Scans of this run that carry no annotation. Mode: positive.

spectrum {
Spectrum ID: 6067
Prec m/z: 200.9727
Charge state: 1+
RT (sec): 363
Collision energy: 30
      m/z Abund [%]
===================
   48.953        85
   57.070       100
  102.091        92
}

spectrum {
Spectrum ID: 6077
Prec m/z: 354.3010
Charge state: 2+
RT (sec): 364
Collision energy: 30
      m/z Abund [%]
===================
   81.070        24
   83.086        11
   85.544         9
   96.442         9
  102.092        14
  103.075        43
  123.117        59
  140.144        34
  157.917        12
  258.170       100
  259.175        12
  285.012        24
  307.622        10
  308.903        28
  311.295        96
  312.298        13
  326.221        10
  368.353        83
  369.359        15
  380.282        20
  397.307        16
  609.967        10
}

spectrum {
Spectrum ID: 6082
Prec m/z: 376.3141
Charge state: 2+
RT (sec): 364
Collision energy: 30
      m/z Abund [%]
===================
   81.070        14
   83.086         8
   84.081         5
  102.092       100
  103.095         8
  109.101         4
  123.117        43
  124.121         9
  252.187         6
  302.197        32
  303.200         7
  311.295        42
  312.300        14
  368.354        66
  369.357        22
  376.314         5
  441.331         5
  568.454        11
  569.465         7
}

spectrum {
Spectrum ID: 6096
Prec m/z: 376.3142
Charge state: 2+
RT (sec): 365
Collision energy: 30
      m/z Abund [%]
===================
   81.070        20
   83.086        13
   84.081         6
   95.086         6
  102.092       100
  103.095         7
  123.117        51
  124.120         8
  128.107         6
  183.117         5
  251.180         9
  252.187         8
  253.195         7
  302.197        33
  303.200         8
  311.295        40
  312.298        12
  368.353        71
  369.357        26
  441.330         5
  568.457        11
  569.463         7
}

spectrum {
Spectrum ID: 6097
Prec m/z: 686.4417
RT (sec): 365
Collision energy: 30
      m/z Abund [%]
===================
   73.047        11
   91.057         4
  114.074         2
  149.045         4
  167.056         3
  187.112        18
  188.116         4
  221.086         3
  225.043         4
  227.042         2
  239.095         3
  269.192         3
  285.011         3
  287.009         3
  299.063         3
  343.017         3
  355.070         3
  357.069         3
  359.029         8
  360.030         6
  361.028        10
  686.440       100
}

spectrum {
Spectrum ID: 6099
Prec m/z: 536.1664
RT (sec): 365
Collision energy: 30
      m/z Abund [%]
===================
   73.047        14
  149.046        28
  167.056        29
  196.999         7
  225.043         7
  239.096         9
  281.052        23
  282.280        11
  299.063       100
  300.062        18
  326.130         8
  344.978        26
  359.033        11
  415.037        14
}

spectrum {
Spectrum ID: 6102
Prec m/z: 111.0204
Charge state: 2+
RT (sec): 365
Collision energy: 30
      m/z Abund [%]
===================
   77.999        14
   78.999         6
   79.498        32
   87.004        32
   88.004        39
   88.503       100
   89.002        10
   89.507        15
   90.507         9
   91.006        36
   97.010         8
   98.512        18
   99.512        45
  100.011        63
  100.510        12
  108.518         4
  111.020        25
  113.964         9
  115.964         6
  116.962         7
}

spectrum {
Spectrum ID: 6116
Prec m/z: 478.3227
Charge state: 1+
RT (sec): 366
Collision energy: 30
      m/z Abund [%]
===================
   81.070         1
  337.275         2
  478.322       100
}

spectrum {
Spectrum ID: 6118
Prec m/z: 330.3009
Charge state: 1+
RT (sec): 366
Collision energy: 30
      m/z Abund [%]
===================
   57.070        35
   60.045        14
   71.086        28
   74.060        61
   85.101        14
   88.076        13
  102.055         8
  120.066       100
  284.296        33
}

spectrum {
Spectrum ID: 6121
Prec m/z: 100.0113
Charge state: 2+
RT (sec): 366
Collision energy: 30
      m/z Abund [%]
===================
   59.061       100
   60.045        11
   83.086         4
}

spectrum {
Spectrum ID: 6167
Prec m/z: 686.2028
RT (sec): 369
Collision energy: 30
      m/z Abund [%]
===================
   73.047        39
   91.057        24
  114.073        11
  149.045        16
  167.056        14
  187.112       100
  188.115        14
  221.085        13
  225.043        17
  239.095        18
  240.097         8
  269.191        16
  285.009        13
  286.011         8
  299.063        10
  341.018        11
  355.071        11
  356.073        10
  357.069        12
  359.030        42
  360.029        33
  361.027        38
}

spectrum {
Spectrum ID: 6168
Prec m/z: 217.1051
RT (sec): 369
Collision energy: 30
      m/z Abund [%]
===================
   82.979         6
   89.110         6
  209.935         5
  217.105       100
}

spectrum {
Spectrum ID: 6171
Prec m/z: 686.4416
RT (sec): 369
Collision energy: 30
      m/z Abund [%]
===================
   73.047         5
   91.058         4
  114.073         4
  149.045         2
  167.056         3
  187.112        15
  188.115         4
  221.086         2
  225.043         3
  239.096         3
  269.191         2
  285.010         3
  287.009         2
  299.061         2
  343.017         2
  355.071         2
  357.067         2
  359.029         7
  360.029         5
  361.028         9
  362.026         2
  686.440       100
}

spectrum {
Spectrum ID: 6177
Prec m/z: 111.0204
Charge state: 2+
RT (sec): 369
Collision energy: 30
      m/z Abund [%]
===================
   69.070         7
   77.999        17
   78.999         4
   79.498        29
   87.004        38
   88.004        42
   88.503       100
   89.002        11
   89.507        19
   90.507         9
   91.006        33
   97.010        10
   98.512        25
   99.512        52
  100.011        68
  100.510        12
  111.020        25
  113.964        11
  115.964         5
  116.962         7
  131.975         5
  133.975         4
}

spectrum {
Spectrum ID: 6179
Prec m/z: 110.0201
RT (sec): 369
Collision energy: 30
      m/z Abund [%]
===================
   42.034        34
   69.070         5
   77.999        40
   86.007         5
   87.004       100
   88.004        41
   89.008         6
   96.010         4
   97.010         9
   98.014         8
  100.011         8
  110.020        32
}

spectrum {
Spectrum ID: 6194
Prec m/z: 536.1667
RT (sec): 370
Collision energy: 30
      m/z Abund [%]
===================
   73.047        19
   91.058         7
  114.073         6
  133.821         6
  149.045        25
  167.055        32
  281.053        26
  282.278        14
  299.062       100
  299.823         8
  300.063        20
  344.978        29
  359.030        15
  415.037        14
}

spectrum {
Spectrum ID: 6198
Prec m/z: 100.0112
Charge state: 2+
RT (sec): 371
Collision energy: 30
      m/z Abund [%]
===================
   59.060       100
   60.044        10
}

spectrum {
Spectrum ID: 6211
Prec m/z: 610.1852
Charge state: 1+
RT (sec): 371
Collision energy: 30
      m/z Abund [%]
===================
   73.047        21
   91.058        35
  114.074        49
  149.045        16
  167.056        20
  190.072         9
  221.085        27
  239.095        47
  281.052        12
  285.010        72
  286.011        10
  299.062        49
  300.063         7
  303.019         7
  344.977        10
  355.071       100
  356.071        23
  415.036         8
  418.996        27
  497.273         9
  531.240         9
  591.260         7
}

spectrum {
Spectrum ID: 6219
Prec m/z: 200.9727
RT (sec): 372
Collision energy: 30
      m/z Abund [%]
===================
   52.668        82
   56.116       100
  109.570        80
}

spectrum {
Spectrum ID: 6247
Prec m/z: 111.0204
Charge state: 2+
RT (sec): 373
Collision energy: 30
      m/z Abund [%]
===================
   77.999        25
   78.999         6
   79.498        29
   87.004        67
   87.505         6
   88.004        51
   88.503       100
   89.002        11
   89.507        27
   90.507        10
   91.006        36
   97.010        12
   98.512        42
   99.512        52
  100.011        70
  100.510        17
  108.518         5
  111.020        28
  113.964        21
  115.964         6
  116.962         7
  131.974         7
}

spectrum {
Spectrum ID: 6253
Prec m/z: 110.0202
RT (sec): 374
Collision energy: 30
      m/z Abund [%]
===================
   42.034        34
   77.999        43
   87.004       100
   88.004        31
   89.008         6
   96.010         5
   97.010         6
   98.014         9
   99.013         4
  100.011         6
  110.020        33
}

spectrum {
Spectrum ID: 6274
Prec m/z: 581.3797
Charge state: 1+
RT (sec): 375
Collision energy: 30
      m/z Abund [%]
===================
  313.176       100
  314.178         8
}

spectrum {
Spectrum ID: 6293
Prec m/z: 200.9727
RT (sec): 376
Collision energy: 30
      m/z Abund [%]
===================
   57.070        82
   88.076       100
   94.085        59
  102.091        83
  108.031        53
}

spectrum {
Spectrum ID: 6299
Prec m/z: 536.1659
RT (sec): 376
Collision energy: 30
      m/z Abund [%]
===================
   69.070         6
   73.047        17
   91.057         7
  146.961         6
  149.044        30
  162.919         6
  167.056        24
  225.045        10
  239.095         9
  281.052        26
  282.280        18
  299.062       100
  300.060        12
  344.978        22
  359.029        12
  415.040        13
  494.489         6
}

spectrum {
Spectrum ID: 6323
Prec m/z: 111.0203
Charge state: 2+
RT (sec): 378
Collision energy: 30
      m/z Abund [%]
===================
   77.999        51
   78.999         7
   79.498        31
   87.004       100
   87.506         9
   88.004        49
   88.503        80
   89.002        11
   89.507        49
   90.507        15
   91.006        30
   97.010         7
   98.512        64
   99.013         8
   99.512        58
  100.011        58
  100.510        15
  111.020        31
  113.964        37
  115.964         8
  116.962         8
  131.974        14
}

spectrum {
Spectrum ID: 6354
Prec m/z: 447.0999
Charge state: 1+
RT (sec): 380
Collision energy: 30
      m/z Abund [%]
===================
   73.047        45
   91.058        64
  184.074        56
  197.921        56
  225.041        58
  359.028       100
}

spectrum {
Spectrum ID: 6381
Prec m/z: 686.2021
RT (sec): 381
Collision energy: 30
      m/z Abund [%]
===================
   73.047        80
   91.057        52
  114.073        27
  149.045        34
  167.056        28
  187.112        77
  221.084        24
  225.043        47
  226.044        19
  239.095        45
  285.011        39
  286.011        20
  299.063        24
  300.062        16
  341.020        21
  342.018        20
  355.070        30
  356.071        27
  357.068        24
  359.029       100
  360.030        90
  361.027        82
}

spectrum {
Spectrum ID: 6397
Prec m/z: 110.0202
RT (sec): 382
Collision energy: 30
      m/z Abund [%]
===================
   42.034        27
   77.999        42
   87.004       100
   88.004        11
   98.014         6
   99.014         5
  110.020        34
}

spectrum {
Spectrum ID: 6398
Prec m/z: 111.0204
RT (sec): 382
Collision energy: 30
      m/z Abund [%]
===================
   42.034        29
   77.999        40
   87.004       100
   88.004        26
   89.002         7
   90.008         5
   91.006        13
   96.010         4
   97.010         8
   99.014         7
  100.011        26
  111.020        17
}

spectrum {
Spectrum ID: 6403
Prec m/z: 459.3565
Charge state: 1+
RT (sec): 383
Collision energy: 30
      m/z Abund [%]
===================
   51.041         4
  149.078         1
  188.001         1
  377.441         1
  459.357       100
}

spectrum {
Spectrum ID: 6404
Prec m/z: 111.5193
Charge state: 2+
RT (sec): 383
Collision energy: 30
      m/z Abund [%]
===================
   78.999         7
   79.498        31
   87.004        14
   87.506        16
   88.004        68
   88.503       100
   89.002        23
   89.507         6
   90.009         7
   90.507        16
   91.006        32
   91.505         7
   97.010        13
   98.007         7
   99.013        12
   99.512        76
  100.011        66
  100.510        27
  111.519        47
  115.964         9
  116.962         7
  133.974         8
}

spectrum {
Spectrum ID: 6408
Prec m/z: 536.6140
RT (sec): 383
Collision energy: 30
      m/z Abund [%]
===================
   73.047         2
   91.058         1
  106.010         1
  114.074         1
  149.045         5
  167.056         3
  221.087         1
  226.810         1
  281.052         3
  281.296         2
  282.281         7
  299.063        14
  299.307         1
  300.063         3
  322.079         1
  344.978         3
  345.978         1
  359.031         2
  415.037         2
  416.038         1
  536.614       100
}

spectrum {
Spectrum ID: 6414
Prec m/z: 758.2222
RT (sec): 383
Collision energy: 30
      m/z Abund [%]
===================
   86.097         6
  184.074       100
  299.063         7
  359.029         5
}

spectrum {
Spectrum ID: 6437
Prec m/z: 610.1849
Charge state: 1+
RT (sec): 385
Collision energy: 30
      m/z Abund [%]
===================
   73.047        63
   91.057        32
  114.074        15
  149.045        22
  167.056        21
  221.085        27
  239.096        42
  268.979         8
  281.053        11
  285.010        87
  286.011        11
  299.062        44
  344.977        11
  355.071       100
  356.071        17
  400.981        13
  418.996        21
  441.209         9
  497.274        14
  531.239         7
  559.234        11
  591.260        10
}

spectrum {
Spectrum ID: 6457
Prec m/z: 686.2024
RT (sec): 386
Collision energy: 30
      m/z Abund [%]
===================
   73.047        80
   91.057        45
  114.074        31
  149.045        36
  167.056        28
  187.112        44
  221.085        25
  225.043        38
  226.044        19
  239.095        39
  285.011        36
  286.011        18
  299.062        20
  341.019        24
  342.020        18
  343.016        19
  355.071        30
  356.072        22
  357.069        22
  359.029       100
  360.029        78
  361.027        70
}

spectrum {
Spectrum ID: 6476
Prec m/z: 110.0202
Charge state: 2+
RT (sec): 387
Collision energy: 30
      m/z Abund [%]
===================
   77.999        46
   86.506         7
   87.004       100
   87.505         5
   88.004         6
   89.008         5
   89.507        73
   90.009         6
   98.014         6
   98.512        83
   99.014         7
   99.512         9
  110.020        92
  113.964        31
  118.528         4
  131.974        15
  154.991        13
}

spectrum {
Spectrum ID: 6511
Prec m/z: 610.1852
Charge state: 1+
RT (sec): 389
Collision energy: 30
      m/z Abund [%]
===================
   73.047        28
   91.058        37
  114.074        39
  149.045        18
  167.056        19
  221.085        28
  239.095        46
  281.052        11
  285.010        75
  286.011         9
  299.062        48
  344.977        11
  355.071       100
  356.071        21
  400.986         9
  415.037         8
  418.996        25
  497.273        13
  531.241        16
  532.243         8
  559.234         9
  591.262        13
}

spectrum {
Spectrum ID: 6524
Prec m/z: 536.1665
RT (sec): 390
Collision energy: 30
      m/z Abund [%]
===================
   73.047        12
   91.057         8
  109.101         5
  114.073         6
  149.045        35
  167.055        32
  190.073         9
  195.124         5
  221.085         6
  223.066         6
  225.043         7
  239.097        11
  281.052        32
  282.053         5
  282.279        25
  299.062       100
  300.064        19
  322.079         5
  344.976        26
  345.975         5
  359.028         9
  415.037        14
}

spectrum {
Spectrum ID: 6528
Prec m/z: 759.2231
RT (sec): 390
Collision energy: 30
      m/z Abund [%]
===================
   86.097         5
  184.074       100
  185.077         5
  299.062         7
  359.030         4
}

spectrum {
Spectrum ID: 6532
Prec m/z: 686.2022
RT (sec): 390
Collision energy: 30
      m/z Abund [%]
===================
   73.047        69
   91.058        45
  114.074        29
  149.045        30
  167.056        29
  187.112        36
  221.085        24
  225.043        45
  226.045        17
  239.096        41
  240.096        16
  285.010        34
  286.010        18
  299.063        24
  341.017        20
  342.019        16
  355.070        25
  357.069        23
  359.029       100
  360.030        73
  361.028        78
  574.420        17
}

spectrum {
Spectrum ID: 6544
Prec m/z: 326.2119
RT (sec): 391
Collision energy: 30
      m/z Abund [%]
===================
   53.076         1
   57.070         2
   74.097         2
   89.060         1
   98.984         2
  153.008         1
  266.081         1
  326.212       100
}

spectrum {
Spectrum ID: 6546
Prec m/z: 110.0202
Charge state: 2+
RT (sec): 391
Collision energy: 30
      m/z Abund [%]
===================
   68.993         4
   77.999        47
   86.506         7
   87.004       100
   87.505         5
   88.004         5
   89.507        71
   90.008         6
   98.014         5
   98.512        79
   99.014         6
   99.512         8
  110.020        82
  113.964        30
  131.974        14
  154.990        12
}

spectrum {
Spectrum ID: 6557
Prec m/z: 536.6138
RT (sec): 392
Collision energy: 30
      m/z Abund [%]
===================
   73.047         2
   91.057         1
  149.045         3
  167.056         2
  190.072         1
  221.084         1
  223.065         1
  239.096         1
  281.052         3
  281.296         1
  282.280         8
  284.332         1
  299.062        11
  299.307         1
  300.061         2
  326.967         1
  344.978         3
  345.979         1
  359.030         1
  415.037         2
  416.040         1
  536.614       100
}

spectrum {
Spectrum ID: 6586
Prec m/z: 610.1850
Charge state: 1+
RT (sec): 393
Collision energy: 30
      m/z Abund [%]
===================
   73.047        25
   91.058        33
  114.074        42
  149.045        15
  167.056        18
  221.085        27
  239.096        45
  281.051        11
  285.010        74
  286.011         9
  299.062        47
  344.977         9
  355.071       100
  356.071        20
  400.985         9
  418.996        26
  497.274        12
  531.240        18
  532.243        10
  559.235        14
  591.261        15
  592.265         9
}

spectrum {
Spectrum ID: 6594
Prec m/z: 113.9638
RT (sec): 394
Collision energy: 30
      m/z Abund [%]
===================
   42.034        39
   44.050       100
   72.937        85
   80.955        31
   86.061        31
   87.044        52
   90.001        65
   98.943        29
  113.964        56
}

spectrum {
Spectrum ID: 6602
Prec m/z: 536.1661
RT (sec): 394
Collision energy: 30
      m/z Abund [%]
===================
   73.047        14
   81.070         5
   91.057        10
  109.101         4
  114.073         8
  149.045        25
  167.056        25
  190.072         5
  221.085         5
  223.064         6
  225.042         4
  239.095         5
  281.052        26
  281.294         6
  282.280        18
  299.062       100
  300.064        14
  344.978        22
  359.030        11
  360.026         4
  415.038        15
  416.040         4
}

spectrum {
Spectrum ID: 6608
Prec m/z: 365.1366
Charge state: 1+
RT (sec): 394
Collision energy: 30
      m/z Abund [%]
===================
  354.937         9
  365.135       100
}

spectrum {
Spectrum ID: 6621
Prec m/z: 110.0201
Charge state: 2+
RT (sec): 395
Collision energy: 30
      m/z Abund [%]
===================
   77.999        47
   86.506         5
   87.004       100
   87.506         5
   89.507        64
   90.008         4
   98.014         5
   98.512        70
   99.014         6
   99.512         5
  110.020        61
  113.964        30
  131.974        13
  154.991         9
}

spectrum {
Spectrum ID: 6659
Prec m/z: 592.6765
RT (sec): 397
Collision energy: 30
      m/z Abund [%]
===================
   65.966         1
   73.047         1
   95.086         1
   96.089         1
   97.101         1
  239.094         1
  285.010         1
  310.310         1
  486.239         2
  516.248         3
  532.244         8
  533.252         2
  542.225         1
  560.238         4
  592.676       100
}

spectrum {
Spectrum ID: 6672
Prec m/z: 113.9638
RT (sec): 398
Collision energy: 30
      m/z Abund [%]
===================
   42.034        52
   44.050       100
   72.081        50
   72.937        75
   86.071        45
   90.001        46
  102.009        33
  113.964        36
}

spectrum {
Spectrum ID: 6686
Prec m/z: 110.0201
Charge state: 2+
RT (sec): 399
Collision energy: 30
      m/z Abund [%]
===================
   77.999        50
   86.007         4
   86.506         5
   87.004       100
   87.505         5
   88.004         4
   89.507        55
   98.512        67
   99.013         5
   99.512         5
  110.020        45
  113.964        30
  131.974        12
  154.990         7
}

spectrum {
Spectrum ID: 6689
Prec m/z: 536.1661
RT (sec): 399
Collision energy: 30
      m/z Abund [%]
===================
   73.047        14
   91.057         9
  149.045        26
  167.056        24
  190.072         6
  225.044         7
  281.051        25
  281.295         6
  282.280        20
  299.062       100
  300.063        16
  344.977        25
  359.030        11
  415.038        15
}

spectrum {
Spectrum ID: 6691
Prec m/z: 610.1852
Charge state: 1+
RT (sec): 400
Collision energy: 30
      m/z Abund [%]
===================
   73.047        41
   91.058        35
  114.074        24
  149.045        19
  167.056        18
  221.085        27
  239.096        41
  281.051        11
  285.010        73
  286.011        11
  299.062        43
  344.977        13
  355.071       100
  356.071        20
  400.985        11
  418.996        23
  497.274        11
  531.240        19
  532.242         9
  559.236        11
  591.261        14
  592.265        10
}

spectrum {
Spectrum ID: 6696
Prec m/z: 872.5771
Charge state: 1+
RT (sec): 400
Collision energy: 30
      m/z Abund [%]
===================
  532.244         5
  533.255        47
  534.259        32
  535.259         5
  592.269        36
  593.275       100
  594.279        62
  595.279         8
  872.568         9
}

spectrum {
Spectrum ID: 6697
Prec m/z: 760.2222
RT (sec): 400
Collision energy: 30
      m/z Abund [%]
===================
   86.097         6
  149.045         5
  167.056         4
  184.074       100
  185.077         8
  299.062        10
  300.063         5
  359.029         6
  360.030         4
}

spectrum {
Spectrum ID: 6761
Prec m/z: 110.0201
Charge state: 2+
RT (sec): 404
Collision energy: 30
      m/z Abund [%]
===================
   77.999        56
   86.007         4
   86.506         5
   87.004       100
   87.505         5
   88.004         4
   89.507        55
   98.512        61
   99.014         4
   99.512         4
  110.020        40
  113.964        32
  131.974        13
  154.991         7
}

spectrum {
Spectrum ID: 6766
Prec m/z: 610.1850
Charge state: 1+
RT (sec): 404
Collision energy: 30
      m/z Abund [%]
===================
   73.047        36
   91.057        33
  114.073        27
  149.045        16
  167.056        19
  221.085        28
  239.095        42
  281.051        11
  285.010        77
  286.010        10
  299.062        46
  344.977        11
  355.070       100
  356.071        19
  400.985        11
  418.996        22
  497.273        13
  531.239        22
  532.242        11
  559.234        14
  591.261        17
  592.264        12
}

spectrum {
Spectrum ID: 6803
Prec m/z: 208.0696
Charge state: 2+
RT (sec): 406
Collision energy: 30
      m/z Abund [%]
===================
   57.070       100
  113.964        18
  124.087        12
  131.494        13
  140.499        21
  143.002         9
  148.087        17
  149.023         8
  151.029        13
  152.007        10
  152.071        10
  154.991         8
  163.515        10
  165.114        65
  166.098        27
  166.116         9
  194.975        18
  217.991        24
  233.028         9
  251.037        72
  274.053        76
  275.056        12
}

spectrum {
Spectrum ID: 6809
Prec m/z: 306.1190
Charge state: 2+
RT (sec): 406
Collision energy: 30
      m/z Abund [%]
===================
  105.034        41
  149.024        53
  193.995        45
  194.975        13
  205.502        19
  217.010        14
  217.991        10
  220.954        13
  238.964        17
  251.037       100
  261.980        10
  274.052        33
  295.028        12
  324.980        46
  325.986        14
  335.095        33
  342.993        13
  351.087        36
  381.043        54
  411.123        27
  455.117        10
  511.180        21
}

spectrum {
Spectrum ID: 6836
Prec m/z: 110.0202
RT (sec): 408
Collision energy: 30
      m/z Abund [%]
===================
   42.034        28
   77.999        61
   87.004       100
  110.020        26
}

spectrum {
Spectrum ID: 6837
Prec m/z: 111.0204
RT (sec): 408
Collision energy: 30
      m/z Abund [%]
===================
   42.034        29
   77.999        50
   87.004       100
   88.004        14
   90.008         6
   99.013         8
  111.020         7
}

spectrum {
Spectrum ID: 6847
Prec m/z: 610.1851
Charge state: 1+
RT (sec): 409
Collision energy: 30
      m/z Abund [%]
===================
   73.047        55
   91.057        34
  114.074        19
  149.045        21
  167.056        17
  221.085        33
  239.096        41
  281.052        12
  285.010        81
  299.063        47
  344.979        13
  355.071       100
  356.072        19
  400.985        18
  418.996        18
  497.276        14
  531.240        27
  532.243        14
  559.234        19
  560.238        12
  591.261        21
  592.264        14
}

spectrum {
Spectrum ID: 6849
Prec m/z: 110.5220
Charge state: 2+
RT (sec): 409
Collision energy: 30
      m/z Abund [%]
===================
   68.993         4
   77.999        64
   87.004       100
   87.505         6
   88.004         8
   89.507        54
   90.008         4
   98.512        52
   99.014         4
   99.512         7
  113.964        34
  131.974        12
  154.990         6
}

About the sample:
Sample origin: Chryseobacterium timonianum
Acquired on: Thermo Orbitrap Exploris 120
Strain: isolate G5
Group: psychrophile
Treatment: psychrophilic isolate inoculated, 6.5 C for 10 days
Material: sterilized milk culture
Method: positive ion mode
Sample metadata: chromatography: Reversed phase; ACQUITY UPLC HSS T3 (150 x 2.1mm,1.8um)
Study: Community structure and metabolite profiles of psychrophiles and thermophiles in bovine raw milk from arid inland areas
